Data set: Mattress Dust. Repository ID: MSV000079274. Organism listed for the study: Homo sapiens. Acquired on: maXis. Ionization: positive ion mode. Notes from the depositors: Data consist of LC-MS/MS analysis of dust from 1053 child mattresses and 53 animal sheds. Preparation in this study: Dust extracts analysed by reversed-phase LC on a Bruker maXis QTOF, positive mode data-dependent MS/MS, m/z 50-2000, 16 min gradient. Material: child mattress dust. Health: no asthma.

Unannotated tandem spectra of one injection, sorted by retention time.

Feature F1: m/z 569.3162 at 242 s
{"mz": 569.3154, "int": 100}

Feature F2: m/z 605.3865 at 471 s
{"mz": 173.0862, "int": 3},
{"mz": 228.2000, "int": 3},
{"mz": 605.3845, "int": 100}

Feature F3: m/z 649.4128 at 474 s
{"mz": 649.4136, "int": 100}

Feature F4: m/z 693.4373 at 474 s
{"mz": 399.1788, "int": 5},
{"mz": 693.4390, "int": 100}

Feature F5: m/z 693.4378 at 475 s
{"mz": 399.1727, "int": 4},
{"mz": 693.4387, "int": 100}

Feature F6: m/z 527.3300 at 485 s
{"mz": 133.0860, "int": 11},
{"mz": 144.0744, "int": 6},
{"mz": 166.0933, "int": 5},
{"mz": 177.1103, "int": 5},
{"mz": 221.1362, "int": 4},
{"mz": 233.0634, "int": 5},
{"mz": 445.2835, "int": 7},
{"mz": 524.3170, "int": 6},
{"mz": 525.2377, "int": 8},
{"mz": 527.3298, "int": 100}

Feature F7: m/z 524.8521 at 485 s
{"mz": 133.0845, "int": 85},
{"mz": 166.0901, "int": 62},
{"mz": 177.1118, "int": 57},
{"mz": 184.0721, "int": 69},
{"mz": 188.0968, "int": 47},
{"mz": 221.1384, "int": 47},
{"mz": 233.0689, "int": 54},
{"mz": 289.1673, "int": 100},
{"mz": 333.1856, "int": 53},
{"mz": 445.2841, "int": 48}

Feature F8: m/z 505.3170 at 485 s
{"mz": 144.0741, "int": 8},
{"mz": 166.0871, "int": 6},
{"mz": 177.1131, "int": 8},
{"mz": 239.1492, "int": 6},
{"mz": 289.1622, "int": 7},
{"mz": 429.3188, "int": 74},
{"mz": 442.1520, "int": 6},
{"mz": 460.1674, "int": 7},
{"mz": 503.3553, "int": 9},
{"mz": 505.3170, "int": 100}

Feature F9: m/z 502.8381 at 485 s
{"mz": 133.0842, "int": 100},
{"mz": 177.1131, "int": 82},
{"mz": 213.2215, "int": 43},
{"mz": 221.1369, "int": 41},
{"mz": 239.1483, "int": 56},
{"mz": 289.1630, "int": 39},
{"mz": 333.1860, "int": 84},
{"mz": 377.2217, "int": 40},
{"mz": 407.3365, "int": 87},
{"mz": 408.3338, "int": 65}

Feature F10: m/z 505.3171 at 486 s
{"mz": 133.0844, "int": 17},
{"mz": 144.0736, "int": 10},
{"mz": 177.1109, "int": 8},
{"mz": 311.0258, "int": 6},
{"mz": 407.3349, "int": 12},
{"mz": 429.3186, "int": 100},
{"mz": 460.1630, "int": 11},
{"mz": 502.8110, "int": 7},
{"mz": 503.3543, "int": 18},
{"mz": 505.3165, "int": 95}

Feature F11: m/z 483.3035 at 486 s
{"mz": 133.0847, "int": 11},
{"mz": 144.0801, "int": 4},
{"mz": 166.0916, "int": 8},
{"mz": 177.1139, "int": 5},
{"mz": 289.1593, "int": 8},
{"mz": 333.1866, "int": 5},
{"mz": 334.1940, "int": 5},
{"mz": 419.2130, "int": 5},
{"mz": 480.2971, "int": 4},
{"mz": 483.3026, "int": 100}

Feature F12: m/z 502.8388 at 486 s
{"mz": 133.0858, "int": 100},
{"mz": 177.1113, "int": 46},
{"mz": 195.1182, "int": 59},
{"mz": 221.1427, "int": 39},
{"mz": 333.1908, "int": 63},
{"mz": 407.3368, "int": 94},
{"mz": 408.3428, "int": 32}

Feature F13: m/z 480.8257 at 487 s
{"mz": 133.0853, "int": 100},
{"mz": 144.0788, "int": 50},
{"mz": 166.0869, "int": 58},
{"mz": 177.1130, "int": 70},
{"mz": 333.1891, "int": 72},
{"mz": 375.2001, "int": 31},
{"mz": 419.2319, "int": 42},
{"mz": 479.2540, "int": 40}

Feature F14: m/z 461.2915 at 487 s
{"mz": 133.0869, "int": 9},
{"mz": 144.0767, "int": 8},
{"mz": 177.1145, "int": 8},
{"mz": 333.1865, "int": 8},
{"mz": 375.2014, "int": 9},
{"mz": 377.2108, "int": 7},
{"mz": 385.2903, "int": 8},
{"mz": 459.2757, "int": 12},
{"mz": 459.3317, "int": 15},
{"mz": 461.2900, "int": 100}

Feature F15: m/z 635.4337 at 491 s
{"mz": 339.1584, "int": 4},
{"mz": 633.0603, "int": 2},
{"mz": 635.4351, "int": 100}

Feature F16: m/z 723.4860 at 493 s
{"mz": 723.4843, "int": 100}

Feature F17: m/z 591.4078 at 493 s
{"mz": 133.0839, "int": 4},
{"mz": 177.1070, "int": 3},
{"mz": 327.1987, "int": 3},
{"mz": 495.3844, "int": 2},
{"mz": 509.2783, "int": 3},
{"mz": 591.4078, "int": 100}

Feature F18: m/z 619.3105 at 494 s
{"mz": 499.3598, "int": 12},
{"mz": 539.3489, "int": 3},
{"mz": 617.3697, "int": 2},
{"mz": 619.3088, "int": 100}

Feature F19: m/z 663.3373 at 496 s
{"mz": 447.2862, "int": 2},
{"mz": 543.3839, "int": 7},
{"mz": 544.3969, "int": 4},
{"mz": 561.4067, "int": 2},
{"mz": 661.4329, "int": 2},
{"mz": 663.3367, "int": 100}

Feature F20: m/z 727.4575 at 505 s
{"mz": 727.4570, "int": 100}

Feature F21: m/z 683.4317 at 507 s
{"mz": 683.4318, "int": 100}

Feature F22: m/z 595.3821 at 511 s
{"mz": 133.0874, "int": 3},
{"mz": 595.3819, "int": 100}

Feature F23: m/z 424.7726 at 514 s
{"mz": 324.3267, "int": 100},
{"mz": 325.3299, "int": 10},
{"mz": 385.1744, "int": 15},
{"mz": 424.7736, "int": 12}

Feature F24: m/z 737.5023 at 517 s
{"mz": 737.5010, "int": 100}

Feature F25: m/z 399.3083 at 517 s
{"mz": 309.2761, "int": 5},
{"mz": 310.3042, "int": 7},
{"mz": 397.2982, "int": 6},
{"mz": 399.3087, "int": 100}

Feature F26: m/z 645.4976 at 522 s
{"mz": 133.0852, "int": 100},
{"mz": 169.1965, "int": 35},
{"mz": 177.1107, "int": 86},
{"mz": 301.2747, "int": 37},
{"mz": 627.4587, "int": 36}

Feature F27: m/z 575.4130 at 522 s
{"mz": 575.4114, "int": 100}

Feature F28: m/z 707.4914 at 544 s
{"mz": 707.4913, "int": 100}

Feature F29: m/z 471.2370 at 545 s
{"mz": 142.9397, "int": 18},
{"mz": 144.9362, "int": 5},
{"mz": 391.2820, "int": 6},
{"mz": 471.2374, "int": 100}

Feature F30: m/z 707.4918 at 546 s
{"mz": 707.4920, "int": 100}
